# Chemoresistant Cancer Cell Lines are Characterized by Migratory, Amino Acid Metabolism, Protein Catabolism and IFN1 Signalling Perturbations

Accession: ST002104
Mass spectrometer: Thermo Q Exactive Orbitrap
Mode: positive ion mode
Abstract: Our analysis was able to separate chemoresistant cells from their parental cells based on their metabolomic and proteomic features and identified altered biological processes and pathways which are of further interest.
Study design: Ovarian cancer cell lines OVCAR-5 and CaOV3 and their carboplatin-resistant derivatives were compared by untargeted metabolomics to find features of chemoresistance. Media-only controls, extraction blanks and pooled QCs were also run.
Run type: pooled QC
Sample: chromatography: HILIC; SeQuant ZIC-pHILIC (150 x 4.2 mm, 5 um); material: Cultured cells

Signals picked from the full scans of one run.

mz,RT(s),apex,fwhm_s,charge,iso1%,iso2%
378.1327,682,1.3e6,16,-,-,-
249.0610,682,1.3e6,16,-,-,-
310.0439,682,1.2e6,10,-,-,-
426.1868,683,3.6e6,15,1,25,-
308.0455,683,2.6e6,15,-,-,-
205.1176,683,2.5e6,18,-,-,-
128.0707,683,2.1e6,37,-,-,-
205.0773,683,2.1e6,16,-,-,-
951.1512,683,1.1e6,8,-,-,-
471.1078,683,8.5e5,13,-,-,-
146.0601,684,4.9e6,20,-,-,-
186.0762,684,4.4e6,14,-,-,-
236.9171,684,3.6e6,75,-,-,-
132.0809,684,2.6e6,17,-,-,-
134.0812,684,1.4e6,15,-,-,-
203.1392,684,3.6e6,19,-,-,-
217.1240,684,2.6e6,16,-,-,-
144.9628,684,1.6e6,13,-,-,-
212.0617,684,1.1e6,11,-,-,-
205.0650,684,1.1e6,6,-,-,-
142.0653,684,9.8e5,15,-,-,-
698.3263,684,8.5e5,13,-,-,-
168.0655,685,1.4e6,18,-,-,-
144.9978,685,1.3e6,15,-,-,-
195.1221,685,9.2e5,48,-,-,-
144.9728,686,1.9e6,48,-,-,-
145.0276,686,9.5e5,12,-,-,-
227.1138,687,1.2e6,15,-,-,-
260.0533,687,9.4e5,13,-,-,-
391.2840,687,9.0e5,36,-,-,-
195.1346,688,2.4e6,15,-,-,-
175.0714,688,1.3e6,15,-,-,-
188.0639,688,8.7e5,7,-,-,-
224.1129,689,4.9e6,13,1,12,-
194.0483,689,4.1e6,38,-,-,-
246.0947,689,2.7e6,13,-,-,-
144.0656,689,1.2e6,14,-,-,-
145.0044,689,1.1e6,5,-,-,-
416.1594,690,1.7e6,17,-,-,-
366.0962,690,1.5e6,15,-,-,-
455.1664,690,9.9e5,14,-,-,-
328.8418,691,2.2e6,65,-,-,-
235.0808,691,1.5e6,41,-,-,-
227.6769,691,1.0e6,27,-,-,-
146.9898,694,8.4e5,30,-,-,-
950.9302,695,8.8e5,6,-,-,-
400.2438,696,1.1e6,60,-,-,-
127.0503,698,5.1e6,13,1,10,-
136.0427,698,2.0e6,15,-,-,-
119.0162,699,4.9e6,13,-,-,-
164.0919,699,2.2e6,27,-,-,-
162.1126,699,1.9e6,15,-,-,-
244.0928,699,1.8e6,20,-,-,-
212.1285,700,1.0e6,11,-,-,-
145.0012,701,1.6e6,12,-,-,-
359.1843,701,1.4e6,12,-,-,-
237.0869,701,1.2e6,15,-,-,-
161.0920,701,8.0e5,20,-,-,-
270.1350,702,2.7e6,10,-,-,-
276.1442,703,2.1e6,35,-,-,-
249.0207,703,9.2e5,13,-,-,-
275.0905,704,2.5e6,9,-,-,-
187.1077,704,2.3e6,19,-,-,-
145.0472,704,2.1e6,9,-,-,-
253.1088,704,1.2e6,9,-,-,-
247.1287,704,1.0e6,15,-,-,-
269.1389,704,9.2e5,9,-,-,-
305.2285,704,8.7e5,24,-,-,-
158.1175,704,8.4e5,13,-,-,-
170.0795,704,8.4e5,14,-,-,-
144.1021,706,1.2e6,24,-,-,-
351.2500,706,8.5e5,15,-,-,-
229.1181,708,1.2e6,48,-,-,-
144.9977,709,1.2e6,14,-,-,-
245.0768,709,9.2e5,9,-,-,-
129.0547,710,5.0e6,34,1,8,-
169.0473,711,1.3e6,30,-,-,-
217.1181,711,1.0e6,13,-,-,-
180.0690,712,1.1e6,15,-,-,-
194.0846,713,1.4e6,75,-,-,-
697.5395,713,1.4e6,51,-,-,-
478.1468,713,1.2e6,13,-,-,-
217.0683,713,1.0e6,21,-,-,-
950.7081,713,9.8e5,5,3,101,-
337.0869,714,2.4e6,23,-,-,-
1069.6639,714,8.1e5,9,-,-,-
236.0728,715,8.9e5,26,-,-,-
950.8195,716,1.3e6,10,-,-,-
203.1391,717,3.0e6,15,-,-,-
101.0598,717,1.3e6,26,-,-,-
341.1744,717,1.1e6,11,-,-,-
309.9673,717,1.0e6,13,-,-,-
311.9655,717,8.3e5,15,-,-,-
198.0892,718,2.1e6,45,-,-,-
118.1033,720,5.2e6,5,-,-,-
950.9290,720,1.1e6,10,-,-,-
119.0836,721,3.6e6,5,-,-,-
191.0290,721,2.4e6,39,-,-,-
570.4218,721,1.7e6,22,-,-,-
276.7278,721,1.3e6,35,-,-,-
118.1085,721,1.0e6,5,-,-,-
442.1365,721,8.9e5,10,-,-,-
118.1210,722,4.3e6,8,-,-,-
204.0301,722,3.1e6,24,-,-,-
143.0816,722,1.7e6,15,-,-,-
339.1760,722,1.3e6,20,-,-,-
398.7981,722,1.1e6,21,-,-,-
443.1373,723,1.1e6,7,-,-,-
118.7379,724,1.2e6,8,-,-,-
318.0611,724,1.0e6,10,-,-,-
118.0394,724,8.2e5,16,-,-,-
413.1580,725,3.0e6,13,-,-,-
156.1019,726,2.4e6,15,-,-,-
415.1567,726,2.0e6,11,-,-,-
235.0923,726,1.6e6,17,-,-,-
156.0768,726,8.9e5,15,-,-,-
144.9370,726,8.1e5,32,-,-,-
296.0788,727,4.8e6,11,1,26,58
344.2542,727,2.1e6,19,-,-,-
414.1585,727,1.8e6,14,-,-,-
250.1398,727,1.1e6,12,-,-,-
416.1565,727,9.9e5,12,-,-,-
159.1128,728,4.6e6,15,-,-,-
133.0609,728,4.2e6,13,-,-,-
273.0486,728,3.2e6,13,-,-,-
207.0191,728,2.7e6,15,-,-,-
235.1650,728,2.1e6,14,-,-,-
140.0683,728,1.7e6,9,-,-,-
1069.4203,728,1.1e6,5,-,-,-
118.1191,729,4.9e6,7,-,-,-
221.0347,729,3.7e6,15,-,-,-
468.1620,729,3.6e6,15,-,-,-
115.0502,729,1.6e6,13,-,-,-
209.0172,729,1.4e6,12,-,-,-
476.3290,729,1.1e6,14,-,-,-
145.0280,729,8.2e5,29,-,-,-
223.0326,730,1.9e6,15,-,-,-
241.1544,730,1.8e6,21,-,-,-
145.0008,730,1.3e6,16,-,-,-
320.0588,730,8.2e5,7,-,-,-
118.0542,731,4.0e6,6,-,-,-
162.0501,731,2.2e6,8,-,-,-
203.0529,731,1.2e6,13,-,-,-
530.2370,731,9.3e5,11,-,-,-
118.0662,732,1.4e6,6,-,-,-
950.7066,733,1.5e6,15,-,-,-
212.0741,733,1.4e6,11,-,-,-
144.9668,733,1.1e6,15,-,-,-
453.8449,734,2.7e6,17,-,-,-
242.1150,734,2.7e6,11,-,-,-
144.9617,734,1.4e6,22,-,-,-
144.9978,734,1.4e6,15,-,-,-
171.0959,735,1.4e6,19,-,-,-
227.6771,735,8.6e5,6,-,-,-
147.1210,736,8.4e5,6,-,-,-
160.0968,737,3.5e6,15,-,-,-
201.5759,738,2.4e6,11,-,-,-
950.9269,738,2.0e6,12,-,-,-
349.2642,738,1.7e6,13,-,-,-
144.1019,739,3.1e6,12,-,-,-
445.1651,740,2.0e6,19,-,-,-
157.0974,741,3.5e6,19,-,-,-
205.0033,742,2.5e6,12,-,-,-
430.0926,742,1.5e6,6,-,-,-
92.0583,743,1.0e6,14,-,-,-
275.0978,744,1.6e6,10,-,-,-
246.0299,744,1.4e6,16,-,-,-
323.8500,744,1.1e6,14,-,-,-
160.0344,744,5.2e6,10,-,-,-
368.1792,744,4.5e6,7,-,-,-
229.1545,744,3.9e6,13,-,-,-
568.4064,744,2.0e6,14,-,-,-
343.2417,744,1.6e6,18,-,-,-
390.1611,745,3.3e6,8,-,-,-
121.0812,745,2.1e6,17,-,-,-
115.4393,745,1.9e6,11,-,-,-
545.1562,745,1.7e6,9,-,-,-
371.1223,745,8.5e5,11,-,-,-
309.9498,746,3.5e6,21,-,-,-
115.4417,746,3.5e6,12,-,-,-
483.2422,746,3.3e6,9,-,-,-
116.7050,746,3.2e6,15,-,-,-
237.1478,746,2.3e6,13,-,-,-
297.0793,746,1.3e6,7,-,-,-
198.0890,747,4.1e6,17,-,-,-
488.2966,747,1.7e6,15,-,-,-
233.1391,747,1.1e6,11,-,-,-
116.0949,748,2.7e6,5,-,-,-
116.0441,748,2.0e6,8,-,-,-
697.5391,748,1.5e6,27,-,-,-
344.1335,748,1.1e6,11,-,-,-
398.8813,748,9.0e5,11,-,-,-
212.0844,749,1.2e6,6,-,-,-
276.7276,749,1.0e6,21,-,-,-
421.1552,750,1.4e6,4,-,-,-
116.0907,751,3.4e6,12,-,-,-
307.9516,751,2.8e6,21,-,-,-
200.1759,751,2.3e6,24,-,-,-
329.1540,751,1.2e6,8,-,-,-
244.0943,751,1.1e6,7,-,-,-
